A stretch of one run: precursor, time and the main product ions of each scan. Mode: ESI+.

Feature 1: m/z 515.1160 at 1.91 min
497.104 999
155.031 448
185.043 436
379.061 432
167.070 242
515.121 229
185.081 120
343.043 110
361.051 99
383.073 93
479.095 91
153.019 86
163.039 83
139.039 79
498.107 70
247.018 68
187.002 68
511.085 63
97.853 57
202.074 55
119.146 55
80.986 51

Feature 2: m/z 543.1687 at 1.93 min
543.168 999
359.095 255
513.119 91
169.047 68
155.032 47
411.126 43
191.032 39
271.080 25
343.101 23
317.085 19
207.064 18
206.055 18
324.086 15
514.127 14
360.101 14
287.073 13
459.034 13
141.054 11

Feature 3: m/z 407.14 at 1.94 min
407.144 999
371.167 119
203.053 46
245.092 44
114.092 21
227.081 17
372.171 13
217.122 11
209.114 10
245.115 6
109.029 5

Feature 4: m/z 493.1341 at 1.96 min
107.049 999
285.075 510
261.039 462
195.029 457
243.028 327
267.065 287
85.029 260
103.039 257
177.018 241
219.029 240
257.081 233
173.024 214
323.091 204
239.070 195
191.034 192
351.086 169
309.076 164
241.049 161
281.081 137
313.070 136
165.018 84
215.033 70
217.049 65
397.093 65
245.044 57
295.061 55
233.045 51
301.070 50

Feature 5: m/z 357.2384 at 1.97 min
114.091 999
85.065 236
228.159 225
208.133 223
113.060 174
132.102 108
96.081 105
245.186 91
227.175 73
190.122 67
207.149 40
115.095 31

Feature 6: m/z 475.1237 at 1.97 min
107.049 999
261.039 440
177.018 385
219.029 301
267.065 282
243.029 271
103.039 243
239.070 219
309.075 196
281.081 185
173.023 169
351.086 164
191.034 155
85.029 149
323.089 141
215.034 121
397.092 114
165.018 105
162.055 102
241.050 99
245.044 93
379.078 92
217.049 86
65.096 77
337.071 75
333.076 70
233.044 67
235.060 60

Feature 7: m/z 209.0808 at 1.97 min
209.081 999
139.075 161
97.029 102
137.060 85
111.081 84
125.023 71
93.070 65
71.013 60
83.050 58
109.065 54
135.080 46
163.075 43
181.086 40
203.938 31
81.070 27
57.034 21
95.049 20
139.039 20
97.065 19
153.091 18
167.070 17
191.070 17
111.044 16
117.070 16
121.065 15
107.086 15
95.086 14
79.055 12

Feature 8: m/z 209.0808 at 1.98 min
209.081 999
139.075 196
97.029 130
111.081 101
137.060 98
125.023 83
93.070 73
83.050 72
71.013 69
109.065 58
135.080 56
163.075 49
181.086 48
81.070 37
191.070 32
140.078 27
95.049 26
57.034 24
97.065 22
167.070 21
139.039 21
153.091 20
55.018 19
111.044 19
107.086 19
95.086 18
121.065 16
79.055 16

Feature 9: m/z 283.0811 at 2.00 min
121.028 999
81.034 147
139.039 103
114.091 86
85.029 66
109.028 64
69.034 56
122.032 40
97.029 35

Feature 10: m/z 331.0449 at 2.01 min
299.018 999
331.044 589
316.021 483
271.023 144
300.022 117
317.025 50

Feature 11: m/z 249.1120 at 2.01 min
249.112 999
159.080 710
187.075 548
131.085 311
189.091 303
204.078 300
161.096 257
129.070 219
231.101 203
157.065 167
171.080 138
143.086 110
216.077 106
145.065 91
188.079 82
170.072 79
144.057 75
199.075 74
205.084 69
198.067 64
169.076 63
158.996 62
219.101 59
133.064 58
141.070 57
173.059 56
160.084 52
175.075 50

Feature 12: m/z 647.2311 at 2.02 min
485.178 999
647.230 418
469.147 177
486.180 117
484.167 89
257.078 84
425.154 70
470.155 41
185.042 33

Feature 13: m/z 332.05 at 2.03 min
299.018 999
316.021 535
300.022 384
332.048 230
317.025 193
271.023 173
272.027 50
301.025 39

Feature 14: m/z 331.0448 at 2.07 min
299.018 999
331.045 536
316.021 528
271.024 159
64.082 135
300.022 127
111.044 74
101.060 56
107.050 47
195.029 44
317.025 43

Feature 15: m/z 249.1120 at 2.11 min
249.112 999
159.080 659
187.075 504
131.085 333
204.078 281
189.091 255
161.096 214
231.101 181
129.070 164
157.065 149
171.080 122
216.078 91
144.057 85
199.075 82
173.059 80
143.085 74
145.064 73
170.072 72
188.080 69
221.117 68
128.062 68
160.084 67
169.076 66
205.085 64
219.101 57
188.925 54
206.095 42
231.138 35

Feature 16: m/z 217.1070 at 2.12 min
155.070 999
111.044 670
173.081 433
217.107 241
83.050 177
101.060 151
55.055 101
129.055 88
89.060 85
127.075 84
156.073 60
89.024 54
87.044 50
85.065 46
157.011 35
83.086 34
112.048 32

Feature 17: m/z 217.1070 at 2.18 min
155.070 999
111.044 576
173.081 404
157.011 340
217.106 227
83.050 183
101.060 136
129.055 110
55.055 94
89.060 90
127.075 79
156.073 62
61.011 61
199.148 60
87.044 55
89.024 50
85.065 48
157.101 47
133.101 38
199.096 35
159.117 34
83.086 34
143.085 33

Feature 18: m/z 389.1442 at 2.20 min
185.081 999
109.029 872
127.039 664
81.034 539
153.054 519
69.034 455
170.057 426
85.029 377
187.060 289
97.029 233
114.091 205
99.044 138
236.068 132
275.091 127
53.039 80
169.050 70
145.049 65
167.070 65
73.029 64
103.039 58
184.072 52
61.029 47
247.096 46
154.062 44
209.081 42
194.057 42
131.024 31
211.021 31

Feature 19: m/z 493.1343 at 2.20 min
195.029 999
261.039 756
219.029 294
163.039 272
243.028 221
191.034 126
313.070 121
397.091 116
355.081 106
165.018 96
177.018 59
380.254 49
215.033 49
103.039 45
151.039 44
279.050 40
85.029 39
379.082 37
137.059 32

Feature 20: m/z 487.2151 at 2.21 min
487.215 999
335.094 237
355.174 45
336.098 16
139.039 11
114.092 11
181.050 11
148.018 8

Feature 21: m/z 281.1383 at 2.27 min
217.122 999
85.065 752
281.138 680
263.127 640
69.071 597
93.070 592
245.117 518
189.127 500
179.070 488
235.133 472
171.117 461
199.112 424
79.055 418
159.080 398
121.065 369
91.054 347
131.086 335
105.070 334
97.065 308
133.065 290
95.086 272
67.055 268
147.044 266
165.055 265
147.080 260
219.102 238
83.050 237
129.091 237

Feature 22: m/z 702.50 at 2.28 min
701.493 999
702.496 897

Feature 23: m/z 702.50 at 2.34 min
701.493 999
702.497 848

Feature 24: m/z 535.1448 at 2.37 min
107.049 999
85.029 416
261.039 400
285.075 360
195.029 351
243.029 351
241.050 295
323.091 243
351.087 221
215.034 207
151.039 187
337.072 162
379.082 107
239.071 100
219.028 97
191.034 89
139.039 86
283.059 82
217.050 79
193.051 78
257.083 77
313.069 74
127.039 70
267.066 70
281.080 69
165.018 67
145.050 66
114.092 66

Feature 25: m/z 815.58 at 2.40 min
815.581 999
64.061 65
64.057 12
410.804 6

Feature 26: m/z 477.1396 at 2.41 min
195.029 999
261.039 831
219.029 350
243.029 323
297.076 148
147.044 124
339.087 119
381.097 114
165.018 113
215.034 87
196.032 87
191.034 85
177.018 84
103.040 73
233.043 68
262.043 62
279.050 59
285.077 53
151.039 48
363.086 42
85.029 42
220.032 37

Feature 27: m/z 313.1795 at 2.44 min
109.101 999
111.080 715
277.158 617
313.179 546
211.111 420
295.169 369
267.173 360
223.111 323
262.135 322
114.091 256
253.158 252
252.151 243
173.059 238
249.126 225
227.106 206
121.101 196
225.127 173
239.142 172
266.129 167
199.111 161
95.086 160
248.118 158
151.039 152
215.106 145
209.096 141
251.143 128
224.118 126
238.134 125

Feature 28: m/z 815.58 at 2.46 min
815.581 999
64.064 48
64.060 20
305.091 5
683.324 5

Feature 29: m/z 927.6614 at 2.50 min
927.661 999

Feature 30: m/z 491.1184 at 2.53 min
329.065 999
299.055 398
395.076 379
339.086 243
353.065 233
377.065 225
325.070 218
311.055 171
349.070 140
330.069 129
396.079 78
300.060 68
103.039 66
114.092 65
287.054 56
121.028 43
340.089 42
378.069 41
367.081 40
321.075 38
85.029 35
323.054 35
326.074 34

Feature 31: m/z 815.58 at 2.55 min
815.579 999
373.336 6
115.033 5

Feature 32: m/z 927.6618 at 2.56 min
927.661 999

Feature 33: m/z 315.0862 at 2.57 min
315.086 999
300.063 374
301.066 35
114.091 20
153.018 13
177.055 11

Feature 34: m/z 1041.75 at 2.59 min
1041.748 999
1040.746 852

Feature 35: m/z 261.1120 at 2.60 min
201.091 999
219.101 644
189.091 468
186.067 154
159.080 103
202.094 103
169.064 102
261.109 94
174.067 82
141.070 75
220.104 74
170.073 61
131.085 57
190.094 46
157.065 41
187.075 35
158.072 34
191.107 32
175.075 31

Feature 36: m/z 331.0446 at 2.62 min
299.018 999
331.044 582
316.021 491
271.023 148
300.023 123
317.024 44

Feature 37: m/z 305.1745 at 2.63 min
175.112 999
305.175 745
259.169 665
277.179 627
135.117 351
69.034 340
249.148 333
241.159 320
177.055 299
287.163 293
157.101 290
137.059 277
121.101 269
139.039 268
139.075 263
147.116 257
173.132 232
133.101 224
105.070 217
183.065 180
107.086 179
135.080 177
213.126 176
269.154 171
195.117 168
119.085 160
171.116 150
115.039 133

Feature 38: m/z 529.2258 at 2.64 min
529.225 999
377.105 543
114.091 115
355.172 85
378.109 48
317.083 48
228.159 34
96.081 22

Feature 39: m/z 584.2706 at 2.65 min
137.060 999
163.075 513
133.065 307
114.092 209
138.063 64
295.133 57
209.165 38
151.075 36
131.049 36
203.106 34
189.091 33
228.159 32
96.081 32

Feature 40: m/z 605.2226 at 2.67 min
203.052 999
605.222 947
246.086 740
395.147 519
202.060 428
185.042 321
113.021 235
114.092 212
425.158 170
247.094 160
201.037 140
443.168 120
95.011 84
228.160 49
159.042 44
131.049 42
163.075 42
96.019 41
126.029 40
322.247 36
112.014 33
396.154 32
96.081 31
231.064 30

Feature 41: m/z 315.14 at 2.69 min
177.054 999
121.065 554
145.028 400
178.058 180
122.068 74
146.032 57
93.070 32

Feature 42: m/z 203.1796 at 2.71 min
147.117 999
203.179 931
133.101 450
95.086 431
105.070 403
119.086 349
109.101 302
121.101 285
161.133 256
107.086 244
81.070 198
63.920 167
84.960 141
93.070 94
69.070 84
175.148 84
148.120 78
123.117 77
91.055 55
83.086 48
143.085 45
67.055 45
55.055 44
135.117 44
171.080 43
145.101 40

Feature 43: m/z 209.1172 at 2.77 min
131.085 999
149.096 960
145.101 443
203.938 417
107.086 412
163.111 399
191.106 352
209.117 352
121.101 327
121.065 302
93.070 249
71.050 197
79.055 192
105.070 188
69.070 181
153.054 149
185.928 143
67.055 124
107.049 109
91.054 101
119.085 92
149.060 90
135.116 82
83.050 79
167.106 76
150.100 75
167.070 71
125.060 70

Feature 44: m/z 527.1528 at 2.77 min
302.075 999
114.091 375
231.062 223
217.047 196
248.066 58
175.038 58
219.062 55
176.044 50
303.081 42
287.052 40
139.038 37
228.159 35
86.984 33
491.194 30

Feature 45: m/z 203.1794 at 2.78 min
203.179 999
147.117 670
95.086 549
107.086 369
109.101 347
133.101 293
81.070 287
105.070 271
121.101 269
119.086 264
161.132 219
84.960 195
93.070 145
123.117 125
175.148 114
69.070 87
67.055 71
135.117 68
180.984 61
91.054 59
162.973 57
159.116 54
96.089 33
145.101 33
143.085 32
55.055 31
108.089 30
83.086 29

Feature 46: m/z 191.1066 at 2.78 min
131.085 999
145.101 462
191.106 387
149.096 117
147.080 101
173.096 95
163.112 72
132.089 68
135.117 59
107.086 59
105.070 56
163.075 55
117.070 55
121.101 54
91.054 50
93.070 48
129.070 44
79.055 44
119.085 40
95.086 40
146.104 37
109.065 35
105.963 32
61.011 31
135.080 30

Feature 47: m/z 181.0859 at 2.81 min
181.086 999
121.065 480
93.070 362
166.062 352
91.055 217
149.060 155
103.054 109
119.049 68
148.052 57
138.068 54
151.039 42
116.972 38
165.054 36
157.011 35
95.049 34
125.060 33
137.059 31
174.984 31
120.057 30
167.066 28
122.068 26
121.101 25
123.044 24
84.960 21
139.075 21
163.112 21
111.044 21
135.080 19

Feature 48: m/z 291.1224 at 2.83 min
249.112 999
231.101 710
291.122 370
187.075 244
216.078 234
159.080 191
170.072 149
171.080 129
189.091 117
198.067 108
204.078 104
199.075 99
250.115 85
131.085 68
217.084 62
161.096 62
232.105 60
143.086 53
221.117 50
157.065 44
219.101 44
188.079 37
129.070 33

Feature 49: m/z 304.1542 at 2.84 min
177.054 999
145.028 191
128.107 115
70.066 77
178.058 58

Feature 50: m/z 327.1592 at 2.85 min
137.059 999
163.075 648
133.065 427
64.042 298
131.049 248
114.091 149
151.075 129
165.055 90
135.080 83
121.065 47
164.079 42
145.065 39
263.105 38
103.055 37
123.044 32

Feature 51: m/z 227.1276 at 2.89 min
125.096 999
97.101 937
227.127 842
107.086 371
55.055 318
67.055 313
189.112 300
83.086 236
79.055 175
171.101 174
109.101 174
81.070 140
93.070 135
135.080 107
69.034 92
153.090 92
114.091 84
69.070 84
98.105 68
126.099 42
55.018 39
190.115 35
111.081 30

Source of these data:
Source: Euphorbiaceae
Mass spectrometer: Q-Exactive Plus
Preparation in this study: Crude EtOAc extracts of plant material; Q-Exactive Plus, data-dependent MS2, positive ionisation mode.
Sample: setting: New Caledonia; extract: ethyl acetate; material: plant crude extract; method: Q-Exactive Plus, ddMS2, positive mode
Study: New Caledonian Euphorbiaceae part1
